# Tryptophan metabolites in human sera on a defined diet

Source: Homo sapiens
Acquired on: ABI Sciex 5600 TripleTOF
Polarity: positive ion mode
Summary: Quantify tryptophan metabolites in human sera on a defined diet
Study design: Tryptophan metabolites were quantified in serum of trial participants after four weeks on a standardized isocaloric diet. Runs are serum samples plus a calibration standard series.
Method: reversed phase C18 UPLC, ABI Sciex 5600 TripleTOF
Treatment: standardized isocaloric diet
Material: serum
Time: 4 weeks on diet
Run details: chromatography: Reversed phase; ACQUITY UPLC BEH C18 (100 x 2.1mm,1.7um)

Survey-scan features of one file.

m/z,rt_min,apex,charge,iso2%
361.367,16.64,1.8e2,-,-
444.389,16.64,1.7e2,-,-
321.315,16.64,1.7e2,-,-
481.371,16.64,1.3e2,-,-
320.293,16.64,1.1e2,-,-
431.433,16.64,8.4e1,-,-
352.257,16.68,1.3e2,-,-
377.363,16.68,7.8e1,-,-
51.013,16.68,6.4e1,-,-
249.210,16.68,6.0e1,-,-
169.137,16.68,6.0e1,-,-
195.143,16.68,4.9e1,-,-
435.353,16.68,4.4e1,-,-
328.300,16.71,6.8e2,2,-
474.522,16.71,4.6e2,1,-
399.354,16.71,4.5e2,1,-
427.296,16.71,4.1e2,-,-
449.412,16.71,3.0e2,-,-
470.442,16.71,2.2e2,-,-
227.224,16.71,1.7e2,-,-
339.314,16.71,1.7e2,-,-
188.667,16.71,1.4e2,-,-
282.282,16.71,1.3e2,-,-
396.873,16.71,1.2e2,-,-
406.886,16.71,1.1e2,-,-
451.424,16.71,9.9e1,-,-
394.393,16.71,7.2e1,-,-
492.430,16.71,4.9e1,-,-
443.386,16.75,6.5e2,-,-
357.290,16.75,3.4e2,2,-
236.262,16.75,2.0e2,-,-
54.036,16.75,1.5e2,-,-
236.190,16.75,1.2e2,-,-
92.044,16.75,7.5e1,-,-
439.430,16.75,4.4e1,-,-
407.398,16.79,5.5e2,-,-
371.358,16.79,3.3e2,-,-
467.428,16.79,2.3e2,-,-
394.342,16.79,1.8e2,-,-
357.186,16.79,1.3e2,-,-
433.421,16.79,1.2e2,-,-
493.057,16.79,1.2e2,-,-
74.065,16.83,3.9e1,-,-
356.334,16.87,1.6e2,-,-
359.335,16.87,1.4e2,-,-
308.327,16.87,5.9e1,-,-
222.169,16.91,4.2e2,-,-
334.308,16.91,2.7e2,-,-
183.155,16.94,3.1e2,-,-
413.830,16.94,8.8e1,-,-
264.269,16.94,7.0e1,-,-
429.291,16.98,4.2e2,-,-
385.878,16.98,3.5e2,-,-
489.411,16.98,3.4e2,1,-
349.221,16.98,2.0e2,-,-
496.391,16.98,1.9e2,-,-
435.394,16.98,1.4e2,-,-
371.862,16.98,9.0e1,-,-
339.306,16.98,8.6e1,-,-
390.818,17.02,2.3e2,-,-
395.409,17.02,1.1e2,-,-
367.339,17.02,9.5e1,-,-
241.278,17.02,7.7e1,-,-
188.072,17.02,7.3e1,-,-
164.159,17.02,5.5e1,-,-
478.382,17.06,6.6e2,-,-
281.277,17.06,6.4e2,-,-
167.050,17.06,5.7e2,-,-
491.429,17.06,3.6e2,-,-
405.377,17.06,2.3e2,2,-
319.227,17.06,1.8e2,-,-
487.355,17.06,1.7e2,-,-
430.429,17.06,1.6e2,-,-
277.247,17.06,1.5e2,-,-
332.153,17.06,1.4e2,-,-
357.342,17.06,1.4e2,-,-
447.433,17.06,1.4e2,-,-
341.133,17.06,1.3e2,-,-
342.399,17.06,1.3e2,-,-
311.289,17.06,1.1e2,-,-
420.366,17.06,1.1e2,-,-
379.360,17.06,1.1e2,-,-
349.327,17.06,1.0e2,-,-
402.318,17.06,1.0e2,-,-
301.178,17.06,1.0e2,-,-
220.202,17.06,9.3e1,-,-
373.315,17.06,8.3e1,-,-
211.188,17.06,5.8e1,-,-
221.139,17.06,5.6e1,-,-
158.167,17.06,4.9e1,-,-
429.370,17.10,3.6e2,-,-
451.431,17.10,1.3e2,-,-
480.362,17.10,9.3e1,-,-
317.143,17.10,8.9e1,-,-
236.190,17.10,8.2e1,-,-
235.191,17.10,6.2e1,-,-
283.206,17.10,6.0e1,-,-
143.972,17.10,5.9e1,-,-
257.201,17.10,5.6e1,-,-
306.194,17.10,5.5e1,-,-
